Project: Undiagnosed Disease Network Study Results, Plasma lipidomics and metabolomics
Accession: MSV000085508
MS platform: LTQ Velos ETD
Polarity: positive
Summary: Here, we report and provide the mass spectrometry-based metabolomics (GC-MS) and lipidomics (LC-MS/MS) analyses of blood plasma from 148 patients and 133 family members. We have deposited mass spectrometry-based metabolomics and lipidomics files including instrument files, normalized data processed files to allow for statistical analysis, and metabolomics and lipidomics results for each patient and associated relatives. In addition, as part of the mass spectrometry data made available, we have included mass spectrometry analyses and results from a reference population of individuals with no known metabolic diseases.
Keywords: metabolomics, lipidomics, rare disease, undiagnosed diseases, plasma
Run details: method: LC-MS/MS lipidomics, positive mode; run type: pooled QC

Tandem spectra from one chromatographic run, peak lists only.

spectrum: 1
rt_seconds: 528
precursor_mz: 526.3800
[508.401,100]
[184.067,98]
[507.419,49]
[185.039,40]
[186.039,22]
[509.404,19]
[506.421,4]
[283.237,3]
[124.958,2]
[327.235,2]
$$$$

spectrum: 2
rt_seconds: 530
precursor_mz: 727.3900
[709.577,100]
[597.407,84]
[667.210,77]
[669.492,72]
[708.783,57]
[367.136,41]
[710.621,40]
[595.424,40]
[483.285,39]
[653.494,32]
[425.348,32]
[683.427,31]
[629.454,31]
[651.439,29]
[381.179,28]
[692.569,26]
[309.207,26]
[589.668,25]
[481.265,24]
[467.205,23]
[351.235,23]
[623.834,22]
[639.454,22]
[611.195,21]
[509.217,21]
[453.301,20]
[395.231,20]
[267.203,20]
[337.233,20]
[497.398,20]
[411.025,20]
[451.285,19]
[553.323,19]
[581.545,18]
[253.154,18]
[441.175,17]
$$$$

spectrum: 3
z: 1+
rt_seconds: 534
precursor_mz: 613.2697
[313.121,100]
[557.208,83]
[613.271,36]
[369.184,29]
[283.110,13]
[245.095,9]
[501.145,8]
[181.027,7]
[227.048,6]
[189.032,4]
[297.126,3]
[257.058,3]
[327.137,2]
[239.048,2]
[175.016,2]
$$$$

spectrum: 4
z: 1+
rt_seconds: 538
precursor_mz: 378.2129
[361.188,100]
[360.266,98]
[99.127,62]
[157.138,54]
[115.116,42]
[359.438,41]
[97.121,40]
[113.061,37]
[248.225,37]
[195.181,29]
[343.246,28]
[318.220,27]
[123.098,25]
[342.404,19]
[319.242,16]
[141.011,16]
[111.108,14]
[159.047,12]
[137.180,11]
[171.098,11]
[131.105,10]
[315.305,10]
[108.959,10]
[139.087,10]
[275.150,10]
[181.232,10]
[320.246,9]
[85.075,9]
[219.258,8]
[83.052,8]
[125.121,8]
[350.029,7]
[142.094,7]
[81.074,7]
[235.247,7]
[332.342,7]
$$$$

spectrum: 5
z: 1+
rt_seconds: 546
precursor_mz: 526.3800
[507.366,100]
[508.399,62]
[184.077,28]
[185.082,10]
[186.056,3]
$$$$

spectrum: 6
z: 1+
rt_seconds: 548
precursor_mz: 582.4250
[565.496,100]
[524.428,29]
[283.281,25]
[564.858,9]
[566.136,2]
$$$$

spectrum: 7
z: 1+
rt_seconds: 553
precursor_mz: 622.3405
[562.361,100]
[604.555,26]
[563.328,14]
[506.335,10]
[605.473,9]
[603.835,8]
[503.271,8]
[481.495,7]
[613.258,5]
[587.501,5]
[459.202,3]
[614.132,3]
[340.302,3]
[184.145,3]
[341.260,3]
[564.442,2]
[548.423,2]
$$$$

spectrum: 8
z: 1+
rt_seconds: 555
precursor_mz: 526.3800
[508.406,100]
[507.450,45]
[184.088,24]
[185.076,8]
[186.076,5]
[506.383,4]
[509.456,4]
$$$$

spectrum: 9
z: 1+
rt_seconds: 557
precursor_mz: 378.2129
[360.236,100]
[361.222,74]
[99.044,47]
[157.068,42]
[97.101,35]
[359.297,33]
[115.026,30]
[343.190,28]
[113.084,25]
[318.352,25]
[141.130,23]
[123.107,23]
[248.093,18]
[319.268,13]
[139.043,13]
[195.102,12]
[101.131,11]
[143.070,11]
[290.261,11]
[289.123,10]
[125.162,9]
[333.202,9]
[342.202,8]
[152.998,8]
[191.213,8]
[171.215,8]
[320.291,8]
[265.296,7]
[155.120,7]
[234.979,7]
[136.857,7]
[341.151,7]
[196.212,7]
[193.084,7]
[159.035,7]
[315.239,6]
$$$$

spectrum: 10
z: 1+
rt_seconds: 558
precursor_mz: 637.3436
[581.283,100]
[353.189,98]
[637.344,97]
[525.221,25]
[165.032,13]
[297.126,12]
[241.063,7]
[229.100,3]
[239.084,2]
$$$$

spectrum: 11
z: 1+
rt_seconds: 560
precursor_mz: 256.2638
[239.158,100]
[238.199,85]
[196.162,40]
[210.209,20]
[88.110,16]
[214.224,14]
[137.130,12]
[220.155,10]
[228.255,6]
[198.123,5]
[179.108,5]
[138.050,4]
[171.110,4]
[182.123,4]
[177.085,4]
[221.198,4]
[214.962,4]
[227.189,4]
[253.168,3]
[213.184,3]
[156.005,3]
[224.200,3]
[194.194,3]
[117.062,3]
[83.930,3]
[197.232,3]
[116.120,2]
[124.146,2]
[192.094,2]
[181.209,2]
[127.953,2]
[184.076,2]
$$$$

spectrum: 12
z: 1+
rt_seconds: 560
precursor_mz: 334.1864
[317.154,100]
[316.173,58]
[101.068,25]
[97.045,23]
[99.109,23]
[169.069,22]
[274.231,20]
[149.058,18]
[157.057,18]
[115.070,18]
[171.147,17]
[215.156,15]
[109.019,15]
[141.111,15]
[111.140,14]
[113.140,13]
[167.106,13]
[299.185,12]
[123.143,10]
[306.109,8]
[204.188,8]
[257.151,7]
[127.044,7]
[276.315,7]
[243.255,7]
[203.230,6]
[288.358,6]
[247.854,6]
[155.131,5]
[275.006,5]
[187.049,5]
[143.104,5]
[281.002,5]
[139.060,5]
[315.337,5]
[153.051,5]
$$$$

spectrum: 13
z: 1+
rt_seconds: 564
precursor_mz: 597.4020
[219.173,100]
[579.641,19]
[580.412,14]
[524.371,3]
[578.597,3]
[467.293,3]
[537.409,3]
[203.168,2]
[523.658,2]
$$$$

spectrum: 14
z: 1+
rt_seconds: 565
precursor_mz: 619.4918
[339.265,100]
[337.282,4]
[601.452,3]
[340.225,3]
[338.281,2]
$$$$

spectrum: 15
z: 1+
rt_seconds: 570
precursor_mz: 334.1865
[317.245,100]
[316.272,47]
[157.147,21]
[169.084,20]
[171.154,19]
[215.123,19]
[115.135,15]
[299.210,15]
[113.122,14]
[131.111,12]
[149.162,11]
[289.133,8]
[288.340,8]
[276.172,6]
[298.182,6]
[143.114,5]
[124.156,5]
[127.146,5]
[187.102,5]
[271.259,5]
[203.010,5]
[204.228,5]
[167.189,5]
[315.342,4]
[137.143,4]
[121.100,4]
[259.173,4]
[165.158,3]
[290.207,3]
[139.107,3]
[257.242,3]
[196.226,3]
[151.166,3]
[155.091,3]
[204.964,3]
[163.066,3]
$$$$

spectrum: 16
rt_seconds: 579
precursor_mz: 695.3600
[677.429,100]
[637.433,68]
[635.496,57]
[565.312,53]
[659.434,45]
[607.398,34]
[451.223,26]
[678.532,23]
[521.364,20]
[621.500,19]
[453.256,19]
[406.963,18]
[660.655,18]
[449.302,18]
[409.304,17]
[619.501,17]
[509.328,15]
[676.595,15]
[605.536,15]
[477.306,15]
[479.372,14]
[363.312,14]
[651.534,14]
[435.401,14]
[537.458,13]
[381.279,13]
[391.309,13]
[437.296,13]
[393.197,13]
[367.239,12]
[665.480,12]
[465.127,12]
[505.265,12]
[591.350,12]
[467.359,12]
[321.245,12]
$$$$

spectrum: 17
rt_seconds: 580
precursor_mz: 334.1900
[317.181,100]
[316.189,56]
[215.168,35]
[169.131,26]
[101.072,23]
[113.079,23]
[157.057,20]
[299.202,19]
[204.201,17]
[123.124,16]
[109.107,15]
[149.040,15]
[167.148,14]
[257.254,13]
[274.295,12]
[131.105,8]
[281.226,8]
[276.236,8]
[141.129,8]
[272.934,8]
[271.276,7]
[187.120,7]
[247.189,7]
[306.295,7]
[155.170,6]
[84.992,6]
[145.146,6]
[283.288,5]
[180.231,5]
[243.233,5]
[210.063,5]
[241.179,4]
[233.130,4]
[146.925,4]
[289.301,4]
[228.268,4]
$$$$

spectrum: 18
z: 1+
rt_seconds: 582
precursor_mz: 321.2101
[303.175,100]
[275.185,17]
[261.103,17]
[263.166,15]
[285.264,14]
[233.170,14]
[304.184,12]
[279.197,10]
[193.093,6]
[277.220,6]
[191.152,6]
[177.197,6]
[123.060,6]
[151.050,6]
[293.221,5]
[223.219,5]
[207.126,4]
[137.146,4]
[286.190,4]
[259.264,4]
[245.231,4]
[209.148,4]
[235.235,4]
[221.212,4]
[149.066,4]
[153.004,3]
[205.099,3]
[211.158,3]
[219.241,3]
[163.175,3]
[169.138,3]
[165.137,3]
[167.095,3]
[257.220,3]
[147.099,3]
[179.076,3]
$$$$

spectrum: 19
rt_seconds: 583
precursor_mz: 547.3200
[529.462,100]
[487.300,42]
[528.601,39]
[530.351,37]
[417.253,21]
[309.315,20]
[489.304,18]
[503.297,15]
[459.363,13]
[511.464,13]
[512.389,10]
[488.311,10]
[485.385,9]
[501.541,8]
[389.258,7]
[510.821,7]
[443.273,7]
[321.286,7]
[445.277,7]
[255.162,6]
[433.485,6]
[415.359,6]
[361.311,5]
[265.130,5]
[303.251,5]
[447.488,5]
[387.370,5]
[403.274,5]
[471.275,4]
[457.075,4]
[329.228,4]
[470.337,4]
[311.236,4]
[446.660,4]
[343.055,4]
[391.358,4]
$$$$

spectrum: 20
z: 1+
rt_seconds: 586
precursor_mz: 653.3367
[369.183,100]
[597.220,41]
[447.171,33]
[181.027,28]
[541.159,25]
[409.064,8]
[329.098,7]
[621.312,6]
[147.117,4]
[267.152,3]
[353.189,3]
[485.096,2]
[391.108,2]
$$$$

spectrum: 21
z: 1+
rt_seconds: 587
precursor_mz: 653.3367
[369.179,100]
[597.258,47]
[447.158,28]
[541.196,3]
[621.350,3]
[369.839,2]
$$$$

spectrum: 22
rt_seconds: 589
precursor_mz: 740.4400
[369.184,100]
[447.171,25]
[184.074,12]
[653.341,6]
[621.317,6]
[133.087,4]
[597.277,3]
[181.025,2]
$$$$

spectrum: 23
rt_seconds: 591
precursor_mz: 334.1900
[317.190,100]
[316.177,40]
[171.025,33]
[100.939,28]
[97.041,24]
[113.106,22]
[157.113,22]
[115.126,20]
[99.056,20]
[169.128,19]
[299.226,18]
[109.132,17]
[149.145,15]
[123.135,14]
[215.133,14]
[274.164,12]
[204.143,12]
[111.110,11]
[131.120,11]
[292.265,8]
[127.131,7]
[167.089,7]
[257.133,7]
[283.028,7]
[137.039,7]
[153.186,7]
[203.108,6]
[155.161,6]
[187.120,5]
[234.047,5]
[267.154,5]
[306.251,5]
[141.163,5]
[271.249,5]
[85.113,4]
[183.177,4]
$$$$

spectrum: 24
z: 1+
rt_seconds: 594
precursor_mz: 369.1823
[181.025,100]
[351.225,30]
[309.253,13]
[327.085,11]
[243.169,9]
[237.118,9]
[239.075,7]
[123.054,7]
[281.197,7]
[287.328,7]
[259.228,7]
[147.070,6]
[313.147,6]
[233.259,6]
[323.335,6]
[295.054,5]
[189.108,5]
[203.175,5]
[209.019,5]
[257.182,5]
[311.145,5]
[136.987,5]
[179.125,5]
[183.091,4]
[333.352,4]
[135.090,4]
[161.102,4]
[215.141,4]
[273.291,4]
[149.161,3]
[205.207,3]
[165.081,3]
[175.183,3]
[307.156,3]
[269.081,3]
[352.281,3]
$$$$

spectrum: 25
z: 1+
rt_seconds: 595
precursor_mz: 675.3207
[469.152,100]
[657.373,63]
[658.472,37]
[545.391,18]
[395.239,13]
[615.434,12]
[617.433,9]
$$$$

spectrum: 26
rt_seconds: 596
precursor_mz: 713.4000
[655.419,100]
[654.487,45]
[653.390,13]
[695.570,12]
[583.356,11]
[369.181,7]
[615.519,6]
[370.153,6]
[639.265,5]
[694.785,4]
[371.262,4]
[625.366,4]
[669.481,4]
[705.342,4]
[525.386,4]
[696.495,3]
[495.305,3]
[523.499,3]
[467.257,3]
[483.326,3]
[367.251,3]
[678.497,3]
[309.213,3]
[683.442,3]
[353.129,3]
[609.383,3]
[311.132,3]
[597.432,3]
[439.331,3]
[437.153,3]
[527.398,3]
[337.309,3]
[623.523,3]
[339.152,3]
[481.309,3]
[581.451,3]
$$$$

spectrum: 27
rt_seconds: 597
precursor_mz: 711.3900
[369.183,100]
[447.170,31]
[653.337,11]
[621.313,5]
[597.279,3]
[123.042,3]
[237.108,3]
$$$$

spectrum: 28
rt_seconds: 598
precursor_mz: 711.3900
[653.281,100]
[369.162,16]
[447.172,4]
[597.356,3]
[653.918,3]
[651.614,3]
[693.466,2]
[581.269,2]
$$$$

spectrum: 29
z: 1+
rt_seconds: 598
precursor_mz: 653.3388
[369.183,100]
[447.170,33]
[181.026,27]
[653.334,19]
[597.276,13]
[373.190,10]
[512.404,7]
[621.312,6]
[353.188,4]
[147.117,4]
[123.042,4]
[267.151,3]
[367.203,3]
[311.143,3]
[391.109,3]
[541.212,3]
[241.062,3]
[245.095,2]
[371.173,2]
$$$$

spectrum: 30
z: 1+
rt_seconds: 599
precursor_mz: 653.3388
[369.211,100]
[447.192,27]
[597.291,23]
[512.565,6]
[636.520,4]
[373.194,4]
[635.479,4]
[621.460,3]
[593.317,2]
$$$$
